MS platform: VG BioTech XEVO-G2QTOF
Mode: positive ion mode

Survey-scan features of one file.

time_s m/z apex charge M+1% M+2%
252 450.110 4.4e1 - - -
257 628.173 5.4e1 - - -
257 511.194 2.1e2 - - -
258 529.214 1.4e2 - - -
258 475.178 6.5e1 - - -
258 627.184 1.0e2 - - -
258 511.178 7.1e1 - - -
258 611.184 3.5e1 - - -
259 609.169 4.1e2 - - -
259 627.161 6.2e1 - - -
262 759.473 6.8e2 - - -
268 917.476 1.5e3 1 47 -
268 919.498 1.2e2 - - -
268 163.059 5.7e1 - - -
268 755.411 1.8e2 - - -
268 755.430 1.5e2 - - -
269 918.453 3.4e2 - - -
272 145.046 1.1e2 - - -
272 757.440 3.7e2 - - -
273 919.489 3.0e3 1 44 13
273 289.216 9.3e2 - - -
273 920.464 4.1e2 - - -
273 163.057 1.8e2 - - -
273 415.325 1.2e2 - - -
273 613.317 9.0e1 - - -
273 272.214 5.9e1 - - -
273 253.189 5.1e1 - - -
273 613.346 2.5e1 - - -
273 271.207 3.5e2 - - -
273 290.224 2.8e2 - - -
274 433.340 2.2e2 1 17 -
274 921.478 1.6e2 - - -
274 167.111 6.2e1 - - -
283 834.266 1.6e2 - - -
285 819.290 1.8e2 1 49 -
285 493.181 9.8e1 - - -
286 818.294 3.6e2 - - -
286 689.235 7.2e1 - - -
286 819.269 1.7e2 - - -
286 689.259 1.4e2 - - -
286 818.277 6.2e2 - - -
292 648.228 2.2e2 - - -
292 648.198 8.5e1 - - -
299 741.405 3.5e1 - - -
303 904.495 2.7e2 - - -
303 903.505 2.4e2 - - -
304 741.436 7.3e1 - - -
309 511.191 1.2e2 - - -
310 173.094 2.4e2 - - -
310 197.094 9.2e1 - - -
310 159.077 8.5e1 - - -
311 145.100 4.1e1 - - -
313 155.081 6.5e1 - - -
315 481.182 7.6e1 - - -
315 509.178 1.8e3 1 31 -
315 491.167 3.5e2 - - -
315 491.196 4.7e1 - - -
316 481.161 3.4e1 - - -
316 171.080 1.1e2 - - -
316 473.137 3.5e1 - - -
316 473.162 1.3e2 - - -
316 492.185 3.7e1 - - -
317 239.070 4.7e1 - - -
317 491.177 1.7e2 - - -
317 511.201 7.6e1 - - -
317 492.163 7.9e1 - - -
318 171.083 7.6e1 - - -
320 591.150 3.3e2 1 41 -
320 493.178 1.6e2 - - -
320 591.172 1.3e2 - - -
320 475.173 8.2e1 - - -
326 566.213 1.2e2 - - -
326 125.062 4.8e1 - - -
326 566.196 3.9e1 - - -
327 503.209 4.1e1 - - -
327 375.225 3.6e1 - - -
327 569.240 4.8e1 - - -
332 510.185 5.7e1 - - -
333 527.190 7.6e2 1 44 -
333 481.196 1.1e2 - - -
333 485.170 4.2e1 - - -
335 529.193 5.2e1 - - -
343 511.206 2.1e2 - - -
343 493.164 6.3e1 - - -
343 449.186 5.4e1 - - -
343 529.202 1.0e2 - - -
344 493.183 1.6e2 - - -
344 511.194 3.1e2 1 50 -
347 463.219 6.6e1 - - -
347 597.198 3.6e2 1 42 -
347 579.199 6.4e1 - - -
347 445.200 2.9e1 - - -
347 453.217 8.8e1 - - -
349 597.209 3.7e2 - - -
349 599.216 8.5e1 - - -
349 579.177 5.8e1 - - -
350 597.199 3.3e2 - - -
352 609.163 3.8e2 - - -
353 484.193 1.6e2 - - -
354 483.200 8.9e2 - - -
354 465.190 1.2e2 - - -
354 610.173 9.6e1 - - -
354 610.153 6.4e1 - - -
355 511.200 9.5e1 - - -
355 466.190 7.3e1 - - -
362 509.181 1.3e3 1 19 -
362 491.171 1.3e3 1 32 7
363 510.194 3.2e2 - - -
363 171.079 4.1e1 - - -
370 634.306 8.0e1 - - -
373 511.188 1.0e2 - - -
378 423.285 2.6e2 - - -
378 707.361 2.0e2 - - -
380 491.180 8.8e1 - - -
381 509.180 1.2e3 1 30 -
382 511.190 9.9e1 - - -
382 491.154 3.4e1 - - -
388 553.233 8.8e1 - - -
388 535.233 1.3e2 - - -
397 494.178 5.7e1 - - -
397 493.190 3.2e2 - - -
397 449.197 8.8e1 - - -
397 493.183 2.5e2 - - -
398 475.165 7.2e1 - - -
398 475.179 7.1e1 - - -
399 159.079 3.7e1 - - -
399 494.199 9.9e1 - - -
415 533.219 2.0e2 - - -
415 534.212 1.2e2 - - -
415 533.234 1.3e2 - - -
416 153.092 7.3e1 - - -
416 533.220 3.0e2 - - -
416 535.212 7.2e1 - - -
416 151.074 6.9e1 - - -
417 407.247 3.3e1 - - -
463 341.151 5.6e1 - - -
463 451.185 4.9e1 - - -
463 493.192 7.1e2 - - -
463 476.184 5.7e1 - - -
464 511.198 1.6e3 - - -
464 447.186 2.3e1 - - -
465 429.156 4.1e1 - - -
465 157.100 1.9e1 - - -
465 494.181 1.9e2 - - -
466 494.189 7.7e1 - - -
654 110.018 4.0e1 - - -
660 89.507 1.6e2 - - -
690 142.122 3.8e1 - - -
692 141.957 4.4e1 - - -
755 103.957 2.1e1 - - -
789 97.967 5.2e1 - - -
796 97.968 8.2e1 - - -
824 97.966 4.9e1 - - -
